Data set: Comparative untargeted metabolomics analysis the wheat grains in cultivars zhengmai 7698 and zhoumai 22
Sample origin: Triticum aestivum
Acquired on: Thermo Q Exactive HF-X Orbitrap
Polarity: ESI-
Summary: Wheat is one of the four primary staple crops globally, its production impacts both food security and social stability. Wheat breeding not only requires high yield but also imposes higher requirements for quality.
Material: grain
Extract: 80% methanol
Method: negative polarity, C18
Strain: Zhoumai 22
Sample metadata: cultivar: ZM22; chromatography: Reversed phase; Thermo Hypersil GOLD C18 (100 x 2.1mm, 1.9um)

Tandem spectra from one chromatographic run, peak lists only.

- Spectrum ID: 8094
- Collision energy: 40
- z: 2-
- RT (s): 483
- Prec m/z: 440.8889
62.530 | 17
96.960 | 9
100.184 | 8
146.960 | 51
174.955 | 100
300.967 | 18
301.009 | 36
304.914 | 87
710.086 | 11
710.203 | 9

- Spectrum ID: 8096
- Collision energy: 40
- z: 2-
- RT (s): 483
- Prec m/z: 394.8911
96.959 | 48
102.948 | 32
146.938 | 58
190.928 | 54
214.687 | 30
214.728 | 20
221.646 | 13
221.668 | 15
265.148 | 100
301.000 | 13

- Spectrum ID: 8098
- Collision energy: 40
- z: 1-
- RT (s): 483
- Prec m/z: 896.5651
112.984 | 83
300.974 | 100
301.016 | 40
313.293 | 19
364.991 | 19
709.870 | 26
709.985 | 27

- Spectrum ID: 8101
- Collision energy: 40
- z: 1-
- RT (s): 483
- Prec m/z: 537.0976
96.959 | 36
112.985 | 50
125.097 | 9
180.975 | 8
216.244 | 64
248.963 | 13
265.147 | 100
301.000 | 11
333.136 | 49
333.210 | 23

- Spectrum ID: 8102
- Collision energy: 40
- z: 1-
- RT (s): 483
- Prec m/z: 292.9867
89.023 | 74
96.959 | 100
113.097 | 16
125.098 | 12
157.011 | 53
185.120 | 27
249.227 | 30
252.994 | 23
275.206 | 20
292.990 | 23

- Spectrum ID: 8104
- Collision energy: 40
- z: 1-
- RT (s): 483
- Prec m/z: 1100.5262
87.021 | 50
112.985 | 80
159.047 | 61
279.120 | 53
300.987 | 100
428.049 | 56
818.632 | 62
1054.430 | 57

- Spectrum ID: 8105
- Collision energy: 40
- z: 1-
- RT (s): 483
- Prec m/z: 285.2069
78.958 | 18
120.961 | 46
148.957 | 100
178.994 | 21
216.947 | 29
216.992 | 33
221.192 | 10
239.204 | 18
244.988 | 30
264.994 | 46

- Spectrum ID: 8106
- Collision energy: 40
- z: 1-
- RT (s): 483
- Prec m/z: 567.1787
112.984 | 57
130.983 | 23
158.978 | 68
159.009 | 12
226.969 | 41
294.958 | 16
300.987 | 100
363.216 | 22
474.885 | 11
520.497 | 12

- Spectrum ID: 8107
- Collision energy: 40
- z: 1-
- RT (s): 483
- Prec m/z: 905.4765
70.713 | 19
128.216 | 21
149.924 | 19
160.482 | 20
221.645 | 46
221.666 | 36
301.002 | 100
710.449 | 34

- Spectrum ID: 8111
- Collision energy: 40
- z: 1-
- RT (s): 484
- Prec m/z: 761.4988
213.794 | 85
213.820 | 100
245.958 | 12
251.992 | 11
279.237 | 34
300.969 | 33
301.011 | 29
553.928 | 11

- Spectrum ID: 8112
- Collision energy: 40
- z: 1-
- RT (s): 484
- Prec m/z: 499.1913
112.985 | 23
130.984 | 15
158.978 | 35
213.748 | 100
226.968 | 21
294.958 | 12
295.232 | 14
300.999 | 25
363.221 | 15
450.712 | 6

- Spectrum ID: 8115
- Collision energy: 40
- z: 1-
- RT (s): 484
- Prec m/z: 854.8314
79.947 | 10
96.946 | 12
233.171 | 12
300.997 | 100
339.882 | 13
420.737 | 12
710.279 | 24
710.401 | 18

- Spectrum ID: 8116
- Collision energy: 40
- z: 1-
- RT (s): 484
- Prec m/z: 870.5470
99.886 | 35
101.011 | 40
140.094 | 53
146.844 | 45
149.004 | 38
300.999 | 100
459.269 | 47
813.892 | 43

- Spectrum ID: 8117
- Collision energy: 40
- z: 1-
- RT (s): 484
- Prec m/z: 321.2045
80.965 | 4
116.928 | 4
146.962 | 3
185.003 | 3
240.992 | 4
252.991 | 6
253.216 | 14
260.999 | 4
300.999 | 15
321.205 | 100

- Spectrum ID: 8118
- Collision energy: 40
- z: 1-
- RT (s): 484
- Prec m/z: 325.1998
156.839 | 8
178.995 | 9
183.012 | 39
211.209 | 11
249.225 | 18
257.212 | 100
264.994 | 26
293.217 | 24
304.987 | 17
307.847 | 9

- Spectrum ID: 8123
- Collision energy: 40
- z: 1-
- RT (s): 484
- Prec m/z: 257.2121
71.049 | 9
140.996 | 4
169.161 | 6
183.177 | 8
209.005 | 3
211.206 | 22
216.993 | 7
228.993 | 3
237.000 | 6
257.212 | 100

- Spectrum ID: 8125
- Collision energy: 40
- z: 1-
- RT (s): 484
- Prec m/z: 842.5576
62.462 | 9
78.947 | 5
83.117 | 6
166.306 | 6
213.344 | 100
213.370 | 20
300.983 | 30
338.600 | 6

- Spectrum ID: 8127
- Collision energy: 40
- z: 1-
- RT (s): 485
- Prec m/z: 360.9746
89.023 | 86
112.985 | 13
157.011 | 85
225.000 | 18
293.181 | 21
293.217 | 43
300.992 | 100
315.199 | 21
321.000 | 16
340.992 | 22

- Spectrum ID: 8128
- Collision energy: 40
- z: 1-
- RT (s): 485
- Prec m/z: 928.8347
74.022 | 18
183.065 | 17
300.975 | 100
301.017 | 34
549.644 | 19
612.874 | 18
710.116 | 47
913.875 | 19

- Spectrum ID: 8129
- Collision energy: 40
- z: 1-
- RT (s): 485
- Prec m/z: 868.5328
121.077 | 23
182.231 | 22
300.918 | 27
300.987 | 100
301.052 | 28
505.946 | 26
626.399 | 27

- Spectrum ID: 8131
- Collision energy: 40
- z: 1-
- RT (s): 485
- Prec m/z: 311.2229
118.965 | 5
146.960 | 34
174.955 | 67
242.943 | 5
249.222 | 41
293.212 | 22
300.987 | 3
311.223 | 100

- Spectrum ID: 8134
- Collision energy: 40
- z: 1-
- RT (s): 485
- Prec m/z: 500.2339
120.032 | 1
133.028 | 1
133.041 | 3
216.080 | 2
224.061 | 1
252.068 | 2
309.133 | 2
312.112 | 3
472.234 | 3
500.234 | 100

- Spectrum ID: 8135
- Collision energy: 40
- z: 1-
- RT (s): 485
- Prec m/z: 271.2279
99.081 | 2
187.000 | 2
202.994 | 2
204.992 | 2
211.001 | 2
214.258 | 14
225.222 | 5
230.989 | 2
250.996 | 3
271.228 | 100

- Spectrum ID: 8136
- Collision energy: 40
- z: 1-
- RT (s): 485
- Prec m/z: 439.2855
122.038 | 2
135.045 | 2
166.925 | 3
300.982 | 4
353.290 | 2
369.284 | 3
377.213 | 2
395.297 | 6
397.279 | 3
439.285 | 100

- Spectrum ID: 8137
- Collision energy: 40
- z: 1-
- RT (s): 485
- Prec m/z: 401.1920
96.959 | 8
112.985 | 8
216.145 | 13
265.148 | 21
265.221 | 5
300.993 | 5
333.142 | 7
333.205 | 100

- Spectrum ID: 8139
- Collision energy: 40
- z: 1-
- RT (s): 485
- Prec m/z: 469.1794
96.960 | 11
112.984 | 21
248.964 | 5
265.149 | 35
265.221 | 4
300.965 | 5
301.007 | 15
333.138 | 10
333.205 | 100
401.199 | 9

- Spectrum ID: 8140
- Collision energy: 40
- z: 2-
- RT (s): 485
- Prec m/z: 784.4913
152.995 | 62
221.641 | 18
221.662 | 16
255.232 | 13
279.233 | 55
281.249 | 100
300.986 | 32
417.242 | 17
697.490 | 40
716.524 | 22

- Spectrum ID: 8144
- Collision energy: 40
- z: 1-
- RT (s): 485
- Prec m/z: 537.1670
96.960 | 12
112.984 | 45
125.097 | 8
248.964 | 11
265.148 | 36
301.001 | 8
333.138 | 27
333.205 | 100
401.192 | 25
469.184 | 9

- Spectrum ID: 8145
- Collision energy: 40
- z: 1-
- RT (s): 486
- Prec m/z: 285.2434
59.013 | 11
78.958 | 16
120.961 | 50
148.957 | 100
178.994 | 22
216.946 | 20
216.993 | 26
244.988 | 25
264.994 | 41
267.239 | 14

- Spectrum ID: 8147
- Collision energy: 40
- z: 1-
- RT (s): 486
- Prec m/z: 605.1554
161.042 | 23
232.118 | 22
265.150 | 23
300.976 | 100
304.071 | 26
328.683 | 27
333.211 | 38

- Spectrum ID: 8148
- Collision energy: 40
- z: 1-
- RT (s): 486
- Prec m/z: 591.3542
112.985 | 80
114.989 | 16
152.996 | 15
180.975 | 15
248.961 | 22
250.968 | 17
278.770 | 13
300.985 | 100
318.957 | 15
509.586 | 13

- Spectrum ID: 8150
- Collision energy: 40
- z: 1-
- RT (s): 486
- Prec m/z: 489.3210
88.983 | 8
99.008 | 7
120.962 | 17
148.956 | 71
216.945 | 16
284.935 | 34
300.991 | 100
352.923 | 14
399.223 | 20
489.324 | 69

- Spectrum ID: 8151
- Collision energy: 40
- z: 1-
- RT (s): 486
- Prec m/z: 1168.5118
143.824 | 19
215.914 | 17
300.976 | 100
301.031 | 32
798.577 | 20
810.146 | 19

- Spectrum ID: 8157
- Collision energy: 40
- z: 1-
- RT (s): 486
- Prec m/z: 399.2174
98.000 | 12
102.956 | 6
214.078 | 66
299.206 | 13
300.964 | 8
301.001 | 17
301.218 | 25
330.986 | 6
353.189 | 8
399.223 | 100

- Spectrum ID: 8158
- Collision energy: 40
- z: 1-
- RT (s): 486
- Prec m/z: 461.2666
78.959 | 6
87.973 | 5
152.997 | 12
212.995 | 5
214.801 | 6
214.821 | 61
279.237 | 15
300.985 | 20
461.267 | 100

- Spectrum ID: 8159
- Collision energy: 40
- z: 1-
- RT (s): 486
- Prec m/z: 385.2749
112.984 | 100
180.972 | 15
248.960 | 14

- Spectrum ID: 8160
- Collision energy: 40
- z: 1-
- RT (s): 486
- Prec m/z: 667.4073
183.167 | 24
205.895 | 29
300.968 | 82
301.011 | 100
438.519 | 25
608.819 | 25

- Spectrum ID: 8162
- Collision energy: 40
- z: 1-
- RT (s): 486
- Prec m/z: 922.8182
66.056 | 20
107.998 | 20
144.966 | 25
161.870 | 19
246.127 | 23
300.936 | 23
300.996 | 100
710.764 | 21
920.579 | 24

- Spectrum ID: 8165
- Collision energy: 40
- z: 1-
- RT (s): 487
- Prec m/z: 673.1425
117.090 | 22
127.925 | 23
162.108 | 23
267.149 | 23
300.988 | 100
472.284 | 25

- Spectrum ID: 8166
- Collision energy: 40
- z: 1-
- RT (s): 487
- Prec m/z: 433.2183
78.958 | 14
102.913 | 10
112.985 | 90
152.997 | 27
160.977 | 15
297.243 | 91
300.988 | 100
333.844 | 11
365.231 | 95
373.005 | 12

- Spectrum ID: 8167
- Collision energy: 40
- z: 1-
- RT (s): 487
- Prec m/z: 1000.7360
133.063 | 9
216.190 | 70
216.216 | 18
279.233 | 100
300.977 | 21
301.011 | 14
714.897 | 12
796.305 | 11
1000.739 | 60

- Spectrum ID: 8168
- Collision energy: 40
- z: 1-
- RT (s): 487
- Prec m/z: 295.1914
114.988 | 14
130.983 | 46
158.978 | 98
171.102 | 32
195.141 | 11
226.969 | 18
251.205 | 28
251.241 | 11
277.217 | 53
295.194 | 100

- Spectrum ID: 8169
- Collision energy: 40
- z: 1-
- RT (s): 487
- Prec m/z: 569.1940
55.964 | 9
102.956 | 14
112.985 | 69
174.088 | 9
214.248 | 40
214.274 | 100
297.248 | 30
300.971 | 15
301.011 | 22
365.234 | 26

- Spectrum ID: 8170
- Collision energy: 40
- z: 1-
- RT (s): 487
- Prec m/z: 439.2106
98.000 | 17
166.926 | 20
234.914 | 11
300.994 | 53
369.283 | 14
377.215 | 15
395.300 | 22
397.279 | 12
421.204 | 25
439.217 | 100

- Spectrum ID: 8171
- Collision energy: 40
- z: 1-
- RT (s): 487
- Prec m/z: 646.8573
56.521 | 6
62.419 | 10
78.219 | 8
90.854 | 7
151.921 | 7
160.372 | 7
196.711 | 7
214.340 | 100
217.667 | 7
300.999 | 27

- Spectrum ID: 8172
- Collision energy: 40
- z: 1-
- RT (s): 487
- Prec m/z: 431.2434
98.001 | 44
99.009 | 35
112.986 | 46
130.984 | 42
158.978 | 90
226.965 | 62
295.231 | 38
300.992 | 90
363.221 | 29
399.219 | 100

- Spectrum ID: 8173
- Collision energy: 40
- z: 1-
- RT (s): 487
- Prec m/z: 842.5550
80.073 | 33
231.182 | 35
264.871 | 35
277.270 | 33
300.942 | 38
300.964 | 49
301.006 | 100
710.187 | 50

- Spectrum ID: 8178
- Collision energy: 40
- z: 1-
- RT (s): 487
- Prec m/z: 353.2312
96.960 | 12
120.962 | 11
148.957 | 29
216.944 | 21
266.990 | 5
285.210 | 11
285.243 | 100
300.962 | 5
301.005 | 20
332.994 | 5

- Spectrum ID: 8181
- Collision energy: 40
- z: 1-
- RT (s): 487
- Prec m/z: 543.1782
77.927 | 9
112.985 | 86
125.996 | 7
180.973 | 10
214.896 | 100
271.227 | 48
300.996 | 25
339.216 | 48
384.816 | 7
407.208 | 13

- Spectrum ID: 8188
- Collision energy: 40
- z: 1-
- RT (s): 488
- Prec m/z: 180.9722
112.985 | 100

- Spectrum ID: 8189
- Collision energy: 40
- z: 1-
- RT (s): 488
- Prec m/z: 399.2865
98.000 | 46
99.008 | 40
183.177 | 23
299.201 | 26
300.971 | 12
301.010 | 12
301.217 | 93
354.270 | 10
355.231 | 10
399.291 | 100

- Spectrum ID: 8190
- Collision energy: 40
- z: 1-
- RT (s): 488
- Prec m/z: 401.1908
96.960 | 12
112.984 | 22
194.085 | 7
214.015 | 77
265.149 | 32
300.995 | 22
325.174 | 9
333.205 | 96
353.168 | 10
355.180 | 100

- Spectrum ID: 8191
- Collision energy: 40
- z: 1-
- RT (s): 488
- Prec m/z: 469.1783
96.960 | 16
112.984 | 44
174.957 | 16
214.798 | 100
265.148 | 45
300.973 | 18
333.204 | 90
353.168 | 15
355.180 | 70
401.191 | 21

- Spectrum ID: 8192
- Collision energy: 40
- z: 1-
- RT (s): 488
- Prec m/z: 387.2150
112.984 | 82
114.990 | 34
180.973 | 11
250.966 | 15
300.991 | 100
319.227 | 51
326.989 | 13
341.107 | 11
346.996 | 14
366.988 | 17

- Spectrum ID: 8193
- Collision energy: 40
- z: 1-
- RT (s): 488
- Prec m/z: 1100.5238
215.777 | 51
215.803 | 100
292.352 | 17
300.981 | 45
301.112 | 12
356.711 | 13
404.064 | 12
537.345 | 13

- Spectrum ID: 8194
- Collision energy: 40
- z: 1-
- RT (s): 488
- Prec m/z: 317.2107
112.984 | 100
180.972 | 11

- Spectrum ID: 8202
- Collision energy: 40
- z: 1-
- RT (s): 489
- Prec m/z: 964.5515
112.985 | 33
300.973 | 100
301.016 | 50
710.430 | 37

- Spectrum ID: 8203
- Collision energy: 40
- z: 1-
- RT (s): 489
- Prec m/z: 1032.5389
74.891 | 8
80.978 | 7
112.986 | 8
126.914 | 8
214.241 | 14
214.266 | 100
300.970 | 11
301.009 | 20
310.978 | 8
461.293 | 8

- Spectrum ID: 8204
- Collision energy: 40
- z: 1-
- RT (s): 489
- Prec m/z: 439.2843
94.029 | 20
98.000 | 23
166.925 | 30
261.219 | 20
300.985 | 100
377.213 | 37
378.987 | 19
395.299 | 26
399.014 | 23
421.206 | 49

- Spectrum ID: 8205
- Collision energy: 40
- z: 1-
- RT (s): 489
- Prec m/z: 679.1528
112.985 | 8
182.214 | 8
214.004 | 100
214.030 | 38
301.009 | 25

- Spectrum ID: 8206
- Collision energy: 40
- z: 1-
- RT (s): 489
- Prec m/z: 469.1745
112.984 | 54
146.962 | 26
174.958 | 31
214.003 | 54
214.040 | 18
265.148 | 44
300.987 | 19
333.205 | 70
355.181 | 100
401.193 | 31

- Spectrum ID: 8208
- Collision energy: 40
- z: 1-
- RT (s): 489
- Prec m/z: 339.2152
225.222 | 6
271.228 | 100
339.215 | 53

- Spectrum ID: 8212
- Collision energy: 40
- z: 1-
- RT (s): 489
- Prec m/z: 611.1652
100.035 | 30
112.986 | 88
257.267 | 34
271.233 | 31
301.007 | 100
339.220 | 36
439.183 | 35

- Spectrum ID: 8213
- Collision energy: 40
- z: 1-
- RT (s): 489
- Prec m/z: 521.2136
112.984 | 100
180.972 | 16
248.960 | 46
316.948 | 16

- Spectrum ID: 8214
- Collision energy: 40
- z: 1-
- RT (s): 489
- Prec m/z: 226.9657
86.993 | 8
102.987 | 10
114.988 | 18
130.983 | 81
142.993 | 10
158.978 | 100
163.000 | 7
178.995 | 9
206.989 | 5
210.977 | 7

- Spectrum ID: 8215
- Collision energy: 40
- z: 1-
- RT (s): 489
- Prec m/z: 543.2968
112.984 | 100
134.037 | 8
160.018 | 9
175.039 | 19
180.974 | 10
193.052 | 9
271.228 | 54
300.999 | 24
339.215 | 58
543.296 | 47

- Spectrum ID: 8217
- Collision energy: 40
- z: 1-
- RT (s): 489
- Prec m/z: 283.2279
166.992 | 5
194.988 | 6
214.994 | 4
216.989 | 13
242.987 | 6
254.986 | 5
262.993 | 7
265.216 | 4
267.310 | 4
283.228 | 100

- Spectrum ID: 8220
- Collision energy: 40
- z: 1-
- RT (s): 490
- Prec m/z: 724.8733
56.087 | 19
86.068 | 19
112.985 | 39
141.161 | 16
146.903 | 17
300.977 | 100
709.880 | 43

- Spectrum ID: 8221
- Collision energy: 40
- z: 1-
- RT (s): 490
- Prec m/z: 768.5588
78.958 | 16
168.044 | 5
213.792 | 15
213.818 | 17
255.237 | 5
279.233 | 86
281.216 | 5
281.248 | 100
768.561 | 6

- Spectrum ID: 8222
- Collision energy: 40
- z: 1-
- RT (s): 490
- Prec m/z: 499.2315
99.008 | 41
112.984 | 43
158.977 | 52
295.228 | 32
299.203 | 35
301.008 | 35
301.217 | 36
399.217 | 91
467.205 | 88
499.231 | 100

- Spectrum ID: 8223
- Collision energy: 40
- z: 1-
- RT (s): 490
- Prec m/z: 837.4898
59.822 | 19
62.399 | 34
68.411 | 19
83.846 | 18
121.789 | 20
187.385 | 19
215.453 | 89
215.480 | 100
279.236 | 32
301.005 | 48

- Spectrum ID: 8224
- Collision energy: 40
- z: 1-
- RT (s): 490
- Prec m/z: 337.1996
83.049 | 15
216.202 | 28
225.226 | 12
251.202 | 14
269.212 | 100
276.993 | 8
297.000 | 9
300.998 | 7
316.988 | 7
337.201 | 62

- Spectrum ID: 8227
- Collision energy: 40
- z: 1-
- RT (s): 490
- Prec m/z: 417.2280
98.000 | 45
102.957 | 6
288.994 | 6
300.966 | 19
301.011 | 25
345.983 | 5
376.990 | 9
396.999 | 8
399.218 | 41
417.228 | 100

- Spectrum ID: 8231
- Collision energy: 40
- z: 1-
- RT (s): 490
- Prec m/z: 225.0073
74.990 | 8
89.023 | 20
150.990 | 7
157.013 | 8
179.058 | 5
204.989 | 14
208.976 | 78
215.889 | 16
225.007 | 100

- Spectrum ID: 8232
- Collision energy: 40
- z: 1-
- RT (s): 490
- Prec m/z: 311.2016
118.965 | 6
146.960 | 35
149.096 | 100
174.955 | 70
183.011 | 5
242.943 | 5
249.222 | 7
293.212 | 4
311.200 | 67

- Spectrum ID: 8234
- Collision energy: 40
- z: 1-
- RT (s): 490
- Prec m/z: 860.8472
60.235 | 10
60.269 | 10
62.384 | 16
65.784 | 10
96.884 | 12
98.491 | 12
216.572 | 100
279.822 | 11
301.000 | 27

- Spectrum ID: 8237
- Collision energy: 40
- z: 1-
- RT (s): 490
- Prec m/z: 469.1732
112.985 | 84
146.961 | 21
174.957 | 30
248.963 | 22
265.151 | 56
301.001 | 94
333.209 | 54
355.180 | 100
401.193 | 43
423.176 | 15

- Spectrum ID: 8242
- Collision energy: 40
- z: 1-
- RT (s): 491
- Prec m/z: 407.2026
89.024 | 5
112.984 | 47
214.930 | 30
214.956 | 15
271.228 | 100
300.979 | 10
301.015 | 5
339.215 | 95
346.997 | 4
386.993 | 4

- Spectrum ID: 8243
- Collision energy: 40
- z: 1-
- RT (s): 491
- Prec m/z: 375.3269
81.033 | 2
102.956 | 16
112.984 | 3
170.944 | 2
238.931 | 4
301.004 | 3
314.988 | 1
331.338 | 1
333.316 | 7
375.327 | 100

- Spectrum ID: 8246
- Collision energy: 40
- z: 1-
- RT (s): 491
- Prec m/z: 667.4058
76.094 | 17
120.888 | 17
122.985 | 17
167.921 | 22
300.996 | 100
338.310 | 20

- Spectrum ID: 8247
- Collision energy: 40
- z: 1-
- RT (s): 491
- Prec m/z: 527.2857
71.013 | 8
85.029 | 11
99.087 | 8
113.024 | 16
265.928 | 8
277.221 | 25
301.002 | 28
445.524 | 8
527.286 | 100

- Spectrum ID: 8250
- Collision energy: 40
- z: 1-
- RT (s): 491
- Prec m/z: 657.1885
78.006 | 23
112.986 | 100
248.963 | 49
300.977 | 56
301.033 | 28
316.950 | 43
374.728 | 23
421.696 | 28
431.141 | 25
523.230 | 24

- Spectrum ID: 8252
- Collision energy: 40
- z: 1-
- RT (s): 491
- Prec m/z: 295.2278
57.034 | 1
125.097 | 1
130.982 | 1
137.098 | 1
151.114 | 1
155.143 | 3
158.978 | 2
251.238 | 2
277.222 | 1
295.228 | 100

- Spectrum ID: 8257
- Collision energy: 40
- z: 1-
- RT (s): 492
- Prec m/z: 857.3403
213.804 | 100
213.826 | 8
261.282 | 5
300.964 | 10
301.007 | 20
398.285 | 6

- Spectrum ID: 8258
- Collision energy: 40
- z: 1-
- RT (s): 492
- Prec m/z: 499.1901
98.000 | 26
99.008 | 37
112.985 | 100
158.978 | 65
295.228 | 58
301.010 | 27
301.221 | 31
363.214 | 40
399.219 | 65
467.207 | 74

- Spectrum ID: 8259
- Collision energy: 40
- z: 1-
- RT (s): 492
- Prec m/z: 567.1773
112.985 | 100
114.988 | 9
130.983 | 14
158.978 | 36
180.974 | 13
226.969 | 21
295.232 | 17
300.973 | 26
301.015 | 13
363.220 | 18

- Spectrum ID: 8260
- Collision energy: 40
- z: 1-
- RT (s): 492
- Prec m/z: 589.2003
112.985 | 100
180.972 | 19
216.245 | 5
248.960 | 47
316.948 | 28

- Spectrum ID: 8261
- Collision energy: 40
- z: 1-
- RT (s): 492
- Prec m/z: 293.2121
78.958 | 10
79.957 | 9
89.023 | 72
96.959 | 86
157.011 | 41
216.229 | 18
221.156 | 7
252.991 | 11
272.999 | 10
293.216 | 100

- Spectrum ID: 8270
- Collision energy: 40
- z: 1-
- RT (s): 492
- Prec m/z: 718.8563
146.961 | 16
159.157 | 13
215.084 | 41
215.110 | 100
301.002 | 37
712.099 | 12

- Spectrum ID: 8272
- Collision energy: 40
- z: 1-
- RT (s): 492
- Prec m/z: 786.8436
105.121 | 29
240.741 | 31
278.918 | 29
300.997 | 100
467.979 | 31
633.905 | 33

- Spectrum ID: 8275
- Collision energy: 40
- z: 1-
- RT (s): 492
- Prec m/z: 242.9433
59.013 | 39
118.965 | 16
146.960 | 70
174.955 | 100

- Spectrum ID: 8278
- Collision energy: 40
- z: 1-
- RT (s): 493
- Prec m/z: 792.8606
58.938 | 20
99.060 | 29
217.937 | 22
219.820 | 24
300.995 | 100
629.221 | 22

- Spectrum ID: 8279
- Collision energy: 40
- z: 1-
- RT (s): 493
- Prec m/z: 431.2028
98.000 | 36
99.007 | 35
112.984 | 41
152.995 | 29
158.978 | 31
214.934 | 19
295.228 | 37
299.203 | 21
363.216 | 32
399.218 | 100

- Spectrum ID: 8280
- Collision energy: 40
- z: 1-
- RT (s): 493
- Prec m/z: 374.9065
81.034 | 9
102.955 | 100
112.984 | 18
122.037 | 5
170.946 | 9
216.006 | 36
238.931 | 28
301.000 | 9
333.316 | 32
354.990 | 5

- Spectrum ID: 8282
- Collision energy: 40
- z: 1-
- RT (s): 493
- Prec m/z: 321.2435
174.957 | 5
221.157 | 6
225.059 | 7
252.992 | 12
253.051 | 44
254.988 | 7
272.997 | 5
301.005 | 20
303.234 | 9
321.248 | 100

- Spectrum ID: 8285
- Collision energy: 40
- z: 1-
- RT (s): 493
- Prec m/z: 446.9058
146.960 | 48
174.955 | 100
225.007 | 5
242.943 | 47
300.974 | 4
310.930 | 6
311.185 | 5

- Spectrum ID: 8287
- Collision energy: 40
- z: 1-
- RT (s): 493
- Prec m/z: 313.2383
59.013 | 13
146.961 | 13
149.097 | 13
150.101 | 19
176.961 | 19
252.991 | 13
273.000 | 16
295.227 | 44
301.008 | 13
313.240 | 100

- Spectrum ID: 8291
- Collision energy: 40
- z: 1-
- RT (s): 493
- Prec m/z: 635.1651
64.030 | 32
150.085 | 29
277.763 | 32
296.012 | 31
301.003 | 100
371.017 | 35
504.472 | 32

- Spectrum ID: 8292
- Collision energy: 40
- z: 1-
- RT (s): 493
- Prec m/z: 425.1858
112.985 | 10
174.958 | 13
228.207 | 7
288.940 | 6
300.965 | 11
301.007 | 31
349.176 | 12
364.995 | 9
379.181 | 100
425.186 | 27

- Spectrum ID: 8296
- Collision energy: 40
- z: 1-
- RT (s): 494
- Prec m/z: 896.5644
112.985 | 60
235.757 | 13
300.983 | 100
304.851 | 13
308.769 | 13
709.625 | 34
769.146 | 16

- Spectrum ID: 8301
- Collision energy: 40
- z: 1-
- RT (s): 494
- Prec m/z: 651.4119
144.188 | 13
174.958 | 38
198.107 | 14
217.114 | 18
217.139 | 100
300.981 | 27
301.013 | 16
431.415 | 15
548.770 | 14

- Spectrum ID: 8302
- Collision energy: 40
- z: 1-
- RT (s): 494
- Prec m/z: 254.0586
77.091 | 2
132.161 | 3
155.899 | 2
226.061 | 3
254.058 | 100

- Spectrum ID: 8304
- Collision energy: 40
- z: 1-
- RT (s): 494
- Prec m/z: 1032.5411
112.985 | 13
214.179 | 100
214.205 | 49
300.973 | 18
301.012 | 18
387.920 | 11
524.564 | 10
618.513 | 10
750.542 | 11

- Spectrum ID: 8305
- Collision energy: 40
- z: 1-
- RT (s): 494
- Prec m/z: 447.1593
146.960 | 43
174.955 | 100
214.188 | 4
225.008 | 4
242.943 | 45
310.931 | 7
311.184 | 6

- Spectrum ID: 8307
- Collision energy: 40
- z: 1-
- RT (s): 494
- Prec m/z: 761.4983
78.958 | 23
79.958 | 16
152.997 | 22
216.219 | 52
216.246 | 100
279.238 | 45
300.978 | 27
301.010 | 28

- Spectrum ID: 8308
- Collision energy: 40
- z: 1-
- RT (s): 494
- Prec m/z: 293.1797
59.013 | 8
78.958 | 6
89.023 | 51
96.959 | 65
157.011 | 33
176.997 | 4
244.985 | 5
252.993 | 15
272.999 | 4
293.182 | 100

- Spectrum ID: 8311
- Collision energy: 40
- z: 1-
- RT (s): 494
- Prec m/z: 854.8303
61.585 | 6
62.436 | 6
62.439 | 11
116.326 | 6
161.757 | 7
213.771 | 100
222.414 | 6
300.968 | 13
301.009 | 17
362.468 | 6

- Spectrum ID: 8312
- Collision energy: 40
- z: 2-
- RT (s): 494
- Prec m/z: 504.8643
78.958 | 19
146.961 | 17
164.926 | 76
174.957 | 45
232.917 | 19
279.233 | 86
300.905 | 26
300.988 | 100
340.988 | 19
436.250 | 19

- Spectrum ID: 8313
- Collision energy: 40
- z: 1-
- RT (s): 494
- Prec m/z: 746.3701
64.062 | 9
78.958 | 23
83.942 | 9
152.996 | 30
159.045 | 11
255.233 | 64
256.240 | 31
279.232 | 100
280.236 | 79
300.987 | 37

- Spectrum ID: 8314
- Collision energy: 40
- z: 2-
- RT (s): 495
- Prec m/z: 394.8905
62.428 | 12
78.959 | 17
102.949 | 19
146.938 | 42
190.928 | 44
214.042 | 100
258.918 | 9
265.150 | 12
300.964 | 9
301.005 | 20

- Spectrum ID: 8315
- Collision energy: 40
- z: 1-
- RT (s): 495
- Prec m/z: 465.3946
152.997 | 13
192.931 | 17
301.002 | 100
421.410 | 43
465.401 | 58

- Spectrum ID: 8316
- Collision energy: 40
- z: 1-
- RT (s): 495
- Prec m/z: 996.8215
78.020 | 20
135.835 | 20
233.277 | 21
300.871 | 21
300.991 | 100
301.051 | 29
390.134 | 26
431.908 | 23
709.992 | 33
714.376 | 24

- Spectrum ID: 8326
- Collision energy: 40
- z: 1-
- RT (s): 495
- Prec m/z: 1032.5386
105.893 | 14
112.985 | 26
136.964 | 17
182.082 | 14
300.963 | 36
301.006 | 100
346.350 | 15
388.893 | 14
710.208 | 35

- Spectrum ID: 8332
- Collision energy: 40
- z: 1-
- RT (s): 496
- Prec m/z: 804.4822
78.958 | 17
160.902 | 9
183.176 | 8
255.237 | 30
277.222 | 16
279.237 | 17
281.249 | 100
301.000 | 52
710.168 | 12
744.572 | 12

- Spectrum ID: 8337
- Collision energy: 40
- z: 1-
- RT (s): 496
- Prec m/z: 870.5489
67.933 | 49
82.885 | 49
300.997 | 100
363.307 | 63

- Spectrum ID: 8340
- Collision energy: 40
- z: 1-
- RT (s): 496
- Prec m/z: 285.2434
120.962 | 2
148.957 | 7
178.993 | 2
216.947 | 1
216.992 | 2
239.238 | 3
244.988 | 2
264.994 | 3
267.236 | 2
285.243 | 100

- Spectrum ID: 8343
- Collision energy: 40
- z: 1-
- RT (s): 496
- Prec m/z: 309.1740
79.957 | 4
96.959 | 48
104.953 | 26
110.975 | 4
112.986 | 3
204.991 | 3
240.992 | 3
268.987 | 3
288.994 | 3
309.174 | 100

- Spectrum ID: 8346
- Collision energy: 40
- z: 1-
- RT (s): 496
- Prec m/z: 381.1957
118.966 | 3
160.977 | 4
174.957 | 5
176.961 | 5
225.009 | 3
301.001 | 11
340.991 | 5
349.173 | 8
351.184 | 11
381.195 | 100
